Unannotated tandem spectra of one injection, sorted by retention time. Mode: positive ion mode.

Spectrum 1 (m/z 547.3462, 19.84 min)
     peak_mz           RA
    547.3453         1000
    545.4005           25
    283.2643           30

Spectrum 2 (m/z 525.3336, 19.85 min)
     peak_mz           RA
    525.3315         1000
    283.2631           47

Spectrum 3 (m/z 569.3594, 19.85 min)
     peak_mz           RA
    569.3583         1000
    283.2643           47
    226.9514          395
     90.9768          166

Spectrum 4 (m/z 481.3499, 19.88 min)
     peak_mz           RA
    481.8053           51
    481.3492         1000
    481.3050          102

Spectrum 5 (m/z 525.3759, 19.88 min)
     peak_mz           RA
    525.8335          119
    525.3753         1000
    525.3304          211

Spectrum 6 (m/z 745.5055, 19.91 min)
     peak_mz           RA
    745.5054         1000
    604.5380            5
    603.5353           13
    535.2697            6
    463.2488            6
    226.9505            9

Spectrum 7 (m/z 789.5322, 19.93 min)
     peak_mz           RA
    789.5327         1000
    731.6299            5
    507.2769            7

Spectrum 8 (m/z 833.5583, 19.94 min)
     peak_mz           RA
    833.5594         1000
    623.3254            6
    551.3027           11

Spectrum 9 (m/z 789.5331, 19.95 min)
     peak_mz           RA
    789.5325         1000
    507.2761            8

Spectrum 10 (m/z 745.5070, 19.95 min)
     peak_mz           RA
    745.5054         1000
    463.2513            5

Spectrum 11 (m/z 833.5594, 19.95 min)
     peak_mz           RA
    833.5588         1000
    623.3241            5
    551.3024           10

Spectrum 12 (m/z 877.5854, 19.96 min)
     peak_mz           RA
    877.5848         1000
    667.3480            8
    595.3290           15

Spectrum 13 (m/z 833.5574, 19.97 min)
     peak_mz           RA
    833.5581         1000
    623.3223            6
    551.3019           10

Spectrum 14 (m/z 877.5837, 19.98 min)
     peak_mz           RA
    877.5851         1000
    667.3491            7
    595.3297           11

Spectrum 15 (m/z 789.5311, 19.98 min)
     peak_mz           RA
    789.5324         1000
    507.2767            7

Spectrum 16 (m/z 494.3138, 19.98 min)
     peak_mz           RA
    494.3135         1000
    310.2819            8
    309.2796           31
    133.0862            7
     89.0594            5

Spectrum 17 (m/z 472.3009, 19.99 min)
     peak_mz           RA
    472.3003         1000
    310.2825           10
    309.2780           35
    133.0858            9
     89.0598           13

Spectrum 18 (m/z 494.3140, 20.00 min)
     peak_mz           RA
    494.3134         1000
    310.2818           10
    309.2793           36
    133.0866            6
     89.0596            9

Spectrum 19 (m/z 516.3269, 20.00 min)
     peak_mz           RA
    516.3262         1000
    310.2829            9
    309.2784           35
     89.0595            5

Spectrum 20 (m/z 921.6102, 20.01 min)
     peak_mz           RA
    921.6101         1000
    725.3897            6
    711.3754            8
    639.3558           16

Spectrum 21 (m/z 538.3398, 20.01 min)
     peak_mz           RA
    538.3399         1000
    310.2826            9
    309.2791           36
     89.0597            5

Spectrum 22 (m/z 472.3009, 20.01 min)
     peak_mz           RA
    472.3007         1000
    310.2829            7
    309.2796           38
    133.0862           16
     89.0599           17

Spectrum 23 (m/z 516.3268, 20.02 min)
     peak_mz           RA
    516.3258         1000
    310.2826           13
    309.2785           46
    133.0860            8
     89.0595            6

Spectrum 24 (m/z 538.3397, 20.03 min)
     peak_mz           RA
    538.3389         1000
    310.2816            9
    309.2784           40
    265.9621            6
     89.0593            5

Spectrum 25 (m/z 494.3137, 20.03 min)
     peak_mz           RA
    494.3128         1000
    310.2822            8
    309.2792           32
    133.0862            6
     89.0598            6

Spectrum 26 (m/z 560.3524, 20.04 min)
     peak_mz           RA
    560.3527         1000
    310.2817            9
    309.2789           34
     89.0600            6

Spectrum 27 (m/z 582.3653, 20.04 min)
     peak_mz           RA
    582.3653         1000
    516.8262           15
    516.3245           19
    310.2813           11
    309.2789           29
    242.9250            7
    226.9518            7
    133.0857            6

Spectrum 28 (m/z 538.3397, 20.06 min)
     peak_mz           RA
    538.3395         1000
    310.2826           11
    309.2787           28
    265.9623           13
    226.9498            7
    133.0855            6
    129.9876            6
     89.0591           10

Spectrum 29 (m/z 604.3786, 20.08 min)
     peak_mz           RA
    604.3783         1000
    538.3392           23
    309.2789           30
    265.9617           62
    226.9514           25

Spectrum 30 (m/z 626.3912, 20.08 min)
     peak_mz           RA
    626.3917         1000
    560.3538           51
    309.2793           37
    226.9518           47

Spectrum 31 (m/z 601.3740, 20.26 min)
     peak_mz           RA
    601.3740         1000
    309.2803           37
    226.9525           78

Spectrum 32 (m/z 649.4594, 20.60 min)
     peak_mz           RA
    649.4575         1000
    242.9264           55
    226.9523           83
     90.9764           46

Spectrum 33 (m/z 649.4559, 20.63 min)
     peak_mz           RA
    649.4576         1000
    242.9260           66
    226.9522           71

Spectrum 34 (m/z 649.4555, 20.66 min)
     peak_mz           RA
    649.4568         1000
    242.9268           56
    226.9519           54

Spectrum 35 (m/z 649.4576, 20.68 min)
     peak_mz           RA
    649.4569         1000
    242.9256           34
    226.9507           45
     90.9766           43

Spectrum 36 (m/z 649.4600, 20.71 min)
     peak_mz           RA
    649.4575         1000
    226.9516           51

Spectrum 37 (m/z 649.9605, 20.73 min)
     peak_mz           RA
    649.9586         1000
    242.9250           65
    226.9518           50
     90.9766           42

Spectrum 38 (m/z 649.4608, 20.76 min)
     peak_mz           RA
    649.4587         1000
    242.9243           28
    226.9524           35

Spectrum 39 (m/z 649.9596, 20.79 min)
     peak_mz           RA
    649.9596         1000
    242.9266           41
    226.9517           61

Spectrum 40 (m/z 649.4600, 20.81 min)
     peak_mz           RA
    649.4578         1000
    242.9268           31
    226.9522           22

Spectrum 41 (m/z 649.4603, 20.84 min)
     peak_mz           RA
    649.4587         1000
    311.2941           21
    242.9266           37
    226.9524           31

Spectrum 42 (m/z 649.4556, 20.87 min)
     peak_mz           RA
    649.4565         1000
    615.3865           19
    309.2775           18
    242.9252           34
    226.9509           30

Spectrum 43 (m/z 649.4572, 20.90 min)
     peak_mz           RA
    649.4580         1000
    615.3898           19
    242.9260           25
    226.9517           25

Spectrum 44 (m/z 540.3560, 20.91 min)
     peak_mz           RA
    540.3557         1000
    265.9621          100
    226.9523           55
    200.9514           71
    129.9882           52

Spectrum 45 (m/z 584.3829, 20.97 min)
     peak_mz           RA
    584.3813         1000
    242.9258           75
    226.9501           50

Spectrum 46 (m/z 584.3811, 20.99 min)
     peak_mz           RA
    584.3816         1000
    242.9250           52
    226.9508           37

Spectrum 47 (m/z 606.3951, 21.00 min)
     peak_mz           RA
    606.3955         1000
    265.9626          166
    226.9512           95
    200.9530           44
    129.9880           65
     90.9770           67

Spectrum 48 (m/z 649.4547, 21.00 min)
     peak_mz           RA
    649.4578         1000
    309.2802           20
    242.9257           22
    226.9516           21

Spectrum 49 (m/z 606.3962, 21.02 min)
     peak_mz           RA
    606.3947         1000
    265.9628          153
    226.9520           73
    129.9877           49
     90.9765           33

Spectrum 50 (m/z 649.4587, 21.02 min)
     peak_mz           RA
    649.4572         1000

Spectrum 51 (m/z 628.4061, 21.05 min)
     peak_mz           RA
    628.4079         1000
    627.9453           66
    627.4432           65
    627.4097           45

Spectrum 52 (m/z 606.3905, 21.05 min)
     peak_mz           RA
    606.3953         1000
    265.9627          202
    226.9520           97
    200.9535           64
    129.9877           64
     90.9767           62

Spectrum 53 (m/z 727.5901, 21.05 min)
     peak_mz           RA
    727.5950         1000
    613.5163           51
    137.0685          233

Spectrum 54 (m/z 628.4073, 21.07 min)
     peak_mz           RA
    628.4080         1000
    627.9390           36
    627.4409           62

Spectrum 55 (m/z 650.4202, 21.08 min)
     peak_mz           RA
    650.4606          319
    650.4211          436
    649.9589          814
    649.4570         1000

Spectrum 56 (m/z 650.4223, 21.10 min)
     peak_mz           RA
    650.4222         1000
    242.9254           53

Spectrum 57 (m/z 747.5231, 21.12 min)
     peak_mz           RA
    747.5233         1000
    467.3215           35
    226.9516           24

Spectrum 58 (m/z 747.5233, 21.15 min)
     peak_mz           RA
    747.5226         1000

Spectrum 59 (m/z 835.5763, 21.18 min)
     peak_mz           RA
    835.5745         1000
    749.5758           32
    430.9151           26
    362.9272           44
    226.9514           63
     90.9765           62

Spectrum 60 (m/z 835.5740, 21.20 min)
     peak_mz           RA
    835.5742         1000
    833.5555           31
    749.5774           33
    430.9140           43
    362.9268           48
    226.9518           76
     90.9770           62

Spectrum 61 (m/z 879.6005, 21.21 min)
     peak_mz           RA
    879.5994         1000
    226.9504           37

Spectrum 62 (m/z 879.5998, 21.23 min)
     peak_mz           RA
    879.6005         1000
    265.9615           24
    226.9511           26

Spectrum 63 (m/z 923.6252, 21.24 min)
     peak_mz           RA
    923.6262         1000
    749.5805           43
    226.9524           36

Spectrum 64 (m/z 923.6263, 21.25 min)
     peak_mz           RA
    923.6288         1000
    749.5760           26
    226.9522           32

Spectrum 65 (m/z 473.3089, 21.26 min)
     peak_mz           RA
    473.3090         1000
    200.9532           47

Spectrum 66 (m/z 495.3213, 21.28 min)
     peak_mz           RA
    495.3217         1000
    226.9520           81
     90.9762           37

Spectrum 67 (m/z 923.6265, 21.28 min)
     peak_mz           RA
    923.6273         1000
    921.6034           42
    750.5814           42
    749.5753           74
    226.9518           43

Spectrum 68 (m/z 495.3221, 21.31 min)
     peak_mz           RA
    495.3208         1000
    226.9517           82
     90.9768           33

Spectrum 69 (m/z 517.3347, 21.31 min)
     peak_mz           RA
    517.3344         1000
    515.3250           22
    514.9894           27

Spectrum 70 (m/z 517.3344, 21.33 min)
     peak_mz           RA
    517.3337         1000
    514.9891           32

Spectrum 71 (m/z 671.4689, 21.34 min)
     peak_mz           RA
    671.4700         1000
    265.9625           64
    226.9518           39

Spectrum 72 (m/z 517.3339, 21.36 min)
     peak_mz           RA
    517.3342         1000
    514.9873           21

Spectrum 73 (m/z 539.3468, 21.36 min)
     peak_mz           RA
    539.3475         1000
    265.9620           75
    226.9509           25
    200.9518           32

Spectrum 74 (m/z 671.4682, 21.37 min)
     peak_mz           RA
    671.4701         1000
    265.9626           57
    226.9522           35
     90.9761           38

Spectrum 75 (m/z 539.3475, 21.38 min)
     peak_mz           RA
    539.3478         1000
    265.9628           57
    226.9516           27
     90.9771           28

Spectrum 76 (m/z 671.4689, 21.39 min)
     peak_mz           RA
    671.4706         1000
    265.9620           36
    226.9508           29

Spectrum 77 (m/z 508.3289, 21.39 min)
     peak_mz           RA
    508.3291         1000
    507.3283          145

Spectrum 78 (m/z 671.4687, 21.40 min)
     peak_mz           RA
    671.4699         1000
    311.2936           19
    309.2804           17
    265.9618           42
    226.9508           32

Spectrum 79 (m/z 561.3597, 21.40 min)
     peak_mz           RA
    561.3604         1000
    559.3826           65

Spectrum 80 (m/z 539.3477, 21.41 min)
     peak_mz           RA
    539.3470         1000
    265.9625          104
    226.9512           49
    129.9873           43
     90.9767           38

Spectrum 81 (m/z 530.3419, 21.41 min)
     peak_mz           RA
    530.3419         1000
    226.9530           54

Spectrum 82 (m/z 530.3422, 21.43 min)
     peak_mz           RA
    530.3416         1000
    529.9972           75
    529.6633           60
    529.3278          126

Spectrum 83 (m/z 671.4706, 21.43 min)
     peak_mz           RA
    671.4700         1000
    311.2941           16
    265.9626           38
    226.9525           32
     90.9764           14

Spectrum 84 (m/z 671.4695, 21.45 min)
     peak_mz           RA
    671.4693         1000
    311.2949           19
    309.2800           18
    265.9617           46
    226.9514           29
    129.9877           18
     90.9769           14

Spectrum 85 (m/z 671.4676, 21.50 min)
     peak_mz           RA
    671.4696         1000
    311.2940           23
    265.9623           38
    226.9509           37
     90.9764           17

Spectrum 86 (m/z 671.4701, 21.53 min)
     peak_mz           RA
    671.4697         1000
    311.2941           14
    309.2809           16
    265.9635           34
    226.9519           38
    129.9875           14
     90.9767           15

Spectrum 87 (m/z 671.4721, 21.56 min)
     peak_mz           RA
    671.4697         1000
    311.2922           22
    309.2784           12
    265.9618           42
    226.9506           30
    129.9876           12
     90.9769           19

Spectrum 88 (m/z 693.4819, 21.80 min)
     peak_mz           RA
    693.4833         1000
    226.9516           94
     90.9772           53

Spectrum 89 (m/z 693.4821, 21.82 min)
     peak_mz           RA
    693.4830         1000
    311.2938           28
    226.9510           49
     90.9766           37

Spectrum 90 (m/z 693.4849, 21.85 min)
     peak_mz           RA
    693.4839         1000
    226.9524           44

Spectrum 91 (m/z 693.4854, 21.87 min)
     peak_mz           RA
    693.4847         1000
    311.2983           20
    226.9515           52
    158.9647           17
     90.9767           25

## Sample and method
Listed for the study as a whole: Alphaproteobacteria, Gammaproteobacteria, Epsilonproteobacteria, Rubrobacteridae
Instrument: maXis
Preparation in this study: Cultures (100 mL, mostly ASW/HD 1:10) grown 3-5 days; biomass extracted with acetone, reconstituted in acetonitrile; UPLC C18 column, positive ESI, Bruker maXis HD QToF, data-dependent MS/MS.
Sample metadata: extract: acetone extract of biomass; material: bacterial cells; method: C18 reversed phase, positive ESI, maXis QToF
Dataset: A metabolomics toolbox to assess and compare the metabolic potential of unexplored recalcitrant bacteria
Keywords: recalcitrant bacteria, marine bacteria, soil bacteria, novel bacteria species
